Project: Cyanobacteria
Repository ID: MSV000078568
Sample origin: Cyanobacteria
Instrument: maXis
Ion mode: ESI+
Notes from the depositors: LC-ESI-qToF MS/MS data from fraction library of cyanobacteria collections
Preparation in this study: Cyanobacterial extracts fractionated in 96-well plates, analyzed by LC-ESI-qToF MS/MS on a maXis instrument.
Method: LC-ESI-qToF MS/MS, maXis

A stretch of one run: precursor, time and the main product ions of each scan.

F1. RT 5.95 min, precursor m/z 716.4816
above 50% of base peak: 162.1044; 192.1446; 231.1431; 251.1261; 274.1747; 280.0680; 321.1286; 358.1506; 360.2101; 385.2249; 442.2196; 459.2093; 475.2774; 574.3553; 585.3930; 608.7553; 630.7739; 631.6940; 650.2367; 657.2288; 666.3784; 714.4368

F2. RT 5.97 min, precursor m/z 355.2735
above 50% of base peak: 264.1523; 353.2592
20-50%: 107.0838; 117.0688; 137.0645; 155.0100; 159.9402; 173.1318; 195.0776; 199.1461; 243.9462; 267.0855; 273.1577; 275.1108; 277.2144; 305.2099; 312.1265; 326.1740; 335.2878; 339.2280; 340.1671; 353.1364

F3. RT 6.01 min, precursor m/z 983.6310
above 50% of base peak: 187.0093; 187.0665; 222.1604; 235.1333; 239.2284; 243.1167; 274.1245; 297.2545; 338.3120; 341.2654; 369.1993; 500.1449; 500.3096; 519.2863; 531.2785; 762.3210; 849.8710; 862.1987; 869.4020; 894.2365; 896.8453; 955.4703

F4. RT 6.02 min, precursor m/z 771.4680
above 50% of base peak: 122.0610; 138.0580; 152.1095; 192.1006; 205.9725; 259.0731; 277.1446; 336.1287; 421.3278; 444.3107; 451.2134; 496.9496; 526.6963; 545.3287; 553.5972; 620.4097; 628.2972; 629.9946; 727.0685; 742.7153; 769.3846; 769.5147

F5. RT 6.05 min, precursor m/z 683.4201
above 50% of base peak: 109.1012; 147.0803; 195.0746; 227.1211; 257.1289; 263.7067; 265.1793; 271.1699; 280.0713; 310.3250; 313.2912; 371.1521; 404.2118; 410.3331; 419.1693; 463.2357; 522.3021; 536.2399; 568.2519; 593.2686; 622.0565; 643.3931

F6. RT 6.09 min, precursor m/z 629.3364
above 50% of base peak: 627.2850
20-50%: 497.3102; 547.3651
5-20%: 181.1228; 183.0727; 189.0780; 209.1236; 301.2138; 313.2708; 332.0518; 335.2620; 370.8646; 373.1043; 391.0674; 405.2969; 476.1717; 516.1161; 530.3566; 546.5018; 610.4113; 612.7444; 626.4575

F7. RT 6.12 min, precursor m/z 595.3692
above 50% of base peak: 145.1005; 153.0610; 161.1329; 212.9605; 225.0772; 269.0439; 271.1733; 288.1796; 308.2495; 313.2104; 335.2148; 360.1726; 405.1169; 450.3431; 483.2776; 495.2032; 512.2983; 513.2808; 556.7393; 578.4081; 581.3313; 593.2980

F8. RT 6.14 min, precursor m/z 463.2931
above 50% of base peak: 251.2324; 317.1771; 385.2371; 396.8592; 408.3363; 441.3234; 443.3246; 457.1989; 460.3446
20-50%: 133.1058; 214.1532; 221.7485; 257.2218; 279.2229; 331.0991; 339.1246; 353.6528; 413.2012; 417.8017; 450.3342; 452.1190; 453.2412

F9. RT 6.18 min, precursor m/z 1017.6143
above 50% of base peak: 122.0346; 202.0466; 215.0773; 267.1439; 359.1759; 370.2057; 419.1871; 531.4115; 582.2624; 587.2361; 621.0692; 629.2756; 645.8036; 672.3466; 727.1436; 740.4171; 741.2026; 748.8135; 786.5858; 849.4996; 895.2961; 978.9976

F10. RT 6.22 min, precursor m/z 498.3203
above 50% of base peak: 177.1194; 434.7792; 437.3013; 478.3156
20-50%: 119.0541; 146.0972; 182.1154; 199.1460; 233.0991; 307.1567; 329.7037; 337.2696; 372.6800; 380.4081; 392.2579; 435.2805; 435.7770; 436.7623; 468.8173; 479.3216; 485.3430; 493.8046

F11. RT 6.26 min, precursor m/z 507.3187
above 50% of base peak: 157.1010; 305.2136; 391.2096; 421.2202; 426.3271; 435.2374; 499.7181; 500.1988; 504.2845
20-50%: 107.0859; 245.1539; 259.1118; 319.7715; 325.0248; 353.1851; 379.2834; 402.1302; 418.3308; 469.3309; 474.2112; 481.2935; 498.8198

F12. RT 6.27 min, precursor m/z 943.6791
above 50% of base peak: 483.3433
20-50%: 423.2870; 484.3516; 501.3548
5-20%: 347.2666; 383.2908; 385.2790; 407.2522; 422.2764; 425.3372; 441.2984; 443.3216; 443.3532; 467.3131; 483.8461; 499.3449; 500.3020; 500.3413; 502.3616; 714.0203; 715.0230; 941.4917

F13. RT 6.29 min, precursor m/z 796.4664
above 50% of base peak: 724.4201
20-50%: 78.8874; 143.0841; 264.1918; 288.9407; 313.1680; 313.2052; 315.1047; 333.2208; 381.3363; 420.1929; 420.2296; 421.9981; 440.7352; 500.7950; 544.3174; 568.2853; 627.4046; 628.4020; 641.9655; 646.8917; 794.4819

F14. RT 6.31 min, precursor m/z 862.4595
above 50% of base peak: 593.2761; 594.2852; 708.3355
20-50%: 46.0031; 137.0192; 255.1763; 297.1893; 306.0936; 308.1515; 315.0935; 324.2212; 389.2276; 400.2720; 404.2118; 412.1726; 413.7348; 444.2068; 448.2166; 709.3438; 710.3574; 710.4472; 826.3682

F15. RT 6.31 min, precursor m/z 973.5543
above 50% of base peak: 213.1609; 296.6954; 328.9943; 355.1999; 363.3105; 378.1945; 384.7953; 406.2110; 437.1490; 441.2073; 484.8406; 496.9628; 513.2914; 517.3151; 550.7722; 561.2234; 609.2465; 692.3571; 955.4331; 964.4362; 969.6328; 971.6340

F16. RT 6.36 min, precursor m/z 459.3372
above 50% of base peak: 56.0840; 70.9702; 133.1010; 141.0698; 145.1028; 147.0796; 173.1290; 175.1303; 217.1927; 239.0928; 262.9282; 337.1559; 342.2365; 347.1733; 355.1660; 356.2020; 366.2983; 385.7093; 422.9755; 423.3644; 441.3136; 457.2408

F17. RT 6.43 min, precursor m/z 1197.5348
above 50% of base peak: 609.2750; 611.2736
20-50%: 529.3482; 610.2783; 612.2739
5-20%: 613.2817
below 5%: 277.1610; 300.2025; 325.8897; 341.2652; 396.0780; 470.8316; 477.1232; 513.4743; 530.3493; 531.3541; 562.7048; 609.3777; 609.8458; 613.5525; 686.7438; 749.7012

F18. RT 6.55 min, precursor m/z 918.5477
above 50% of base peak: 185.0143; 304.8033; 612.2651; 790.0049
20-50%: 161.0521; 201.1227; 213.0914; 269.1681; 288.9156; 315.1122; 408.8552; 417.2404; 442.6722; 453.3132; 469.2141; 473.6868; 536.6783; 603.7818; 673.4623; 708.8891; 778.3967; 846.0175

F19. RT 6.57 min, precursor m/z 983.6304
above 50% of base peak: 109.0639; 179.0956; 254.1252; 309.1132; 319.1808; 343.0805; 418.9047; 422.1658; 440.2340; 456.7264; 504.3110; 548.1318; 569.2632; 591.9656; 622.0222; 698.2880; 845.7451; 848.9142; 856.5520; 885.2189; 980.5131; 981.6544

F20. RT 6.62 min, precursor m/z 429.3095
above 50% of base peak: 143.0840; 191.1804; 203.1429; 409.3448; 427.3374; 427.3538
20-50%: 124.0192; 142.0858; 149.1343; 164.9806; 218.1000; 226.9474; 281.1782; 314.2571; 316.1243; 337.7044; 371.2863; 373.9411; 391.3335; 409.4063; 410.3434; 413.3418

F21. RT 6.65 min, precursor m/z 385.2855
above 50% of base peak: 50.0308; 100.0740; 161.0721; 175.1507; 184.0786; 204.1341; 224.0749; 232.0639; 244.2195; 271.1371; 272.1573; 290.1529; 305.1749; 305.2131; 309.0744; 321.2177; 331.1421; 331.2072; 341.2137; 349.1454; 372.2879; 383.2151

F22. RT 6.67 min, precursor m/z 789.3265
above 50% of base peak: 789.3370
20-50%: 490.2460; 676.2507; 677.2623; 678.2531
5-20%: 211.0738; 234.1062; 267.1764; 285.2815; 332.2260; 337.2804; 345.1812; 347.1883; 357.1419; 386.2256; 432.7284; 447.3406; 470.2187; 570.3699; 589.2738; 679.2501; 786.5442

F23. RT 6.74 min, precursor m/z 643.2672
above 50% of base peak: 563.3522
20-50%: 564.3568
5-20%: 149.0954; 191.1062; 205.0081; 235.1668; 240.1898; 268.1141; 277.0915; 281.1382; 368.1559; 399.2691; 417.7402; 451.3175; 464.3073; 475.7592; 546.9579; 562.4500; 565.1296; 565.3587; 600.3626; 641.3922

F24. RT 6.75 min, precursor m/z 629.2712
above 50% of base peak: 547.3598; 627.2825
20-50%: 548.3601
5-20%: 86.0948; 149.0930; 171.1106; 205.0223; 215.1560; 221.1499; 229.0388; 237.2377; 269.1874; 305.2185; 395.2862; 407.2386; 418.2204; 480.3284; 545.3423; 549.3688; 569.9184; 613.3432; 627.3873

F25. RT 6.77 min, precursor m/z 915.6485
above 50% of base peak: 469.3291
20-50%: 451.3170; 470.3336
5-20%: 452.3261; 471.3310
below 5%: 121.0648; 158.1155; 175.0779; 257.7584; 297.0970; 311.1357; 352.2282; 395.9914; 397.1884; 409.1894; 465.7929; 466.9878; 468.3264; 497.3317; 520.4167; 547.3589; 915.6598

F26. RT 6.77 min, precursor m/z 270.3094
above 50% of base peak: 122.0545; 128.9594; 134.8844; 153.9587; 159.1056; 171.1134; 173.0952; 182.9060; 189.0181; 206.0155; 210.9786; 221.8522; 225.0117; 226.9055; 231.1585; 243.1976; 243.8592; 244.8392; 251.2021

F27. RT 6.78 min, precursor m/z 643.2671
above 50% of base peak: 563.3555
20-50%: 564.3537; 641.3828
5-20%: 135.1179; 145.0191; 165.1316; 181.9329; 203.1374; 302.1682; 306.1496; 321.2502; 385.1406; 403.3164; 414.2172; 453.2904; 454.7509; 463.4077; 497.2944; 565.3606; 596.3419; 636.0793; 639.4570

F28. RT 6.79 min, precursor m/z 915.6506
above 50% of base peak: 469.3278
20-50%: 451.3179; 470.3308
5-20%: 221.1709; 233.1114; 288.9206; 316.1586; 333.1775; 363.1554; 393.3264; 416.2776; 452.3184; 453.3205; 465.2974; 467.1943; 471.3370; 613.3437; 614.3622; 832.9275; 845.4446; 877.9095; 913.5086

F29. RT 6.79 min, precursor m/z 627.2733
above 50% of base peak: 547.3580
20-50%: 548.3755
5-20%: 109.0660; 140.1096; 154.0748; 193.1580; 217.1402; 259.1022; 271.1670; 276.0790; 288.9240; 291.1951; 301.0449; 350.1246; 351.2689; 433.1736; 463.3006; 508.8582; 536.2267; 545.3270; 549.3565; 625.2567

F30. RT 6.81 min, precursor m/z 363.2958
above 50% of base peak: 363.3009
5-20%: 115.0746; 142.0765; 149.1441; 151.1513; 157.1027; 158.9625; 159.1183; 159.9703; 173.1344; 211.0253; 242.0629; 284.9120; 286.3223; 300.6788; 300.8756; 312.1757; 322.6536; 332.1366; 343.1765; 357.2437; 361.2280
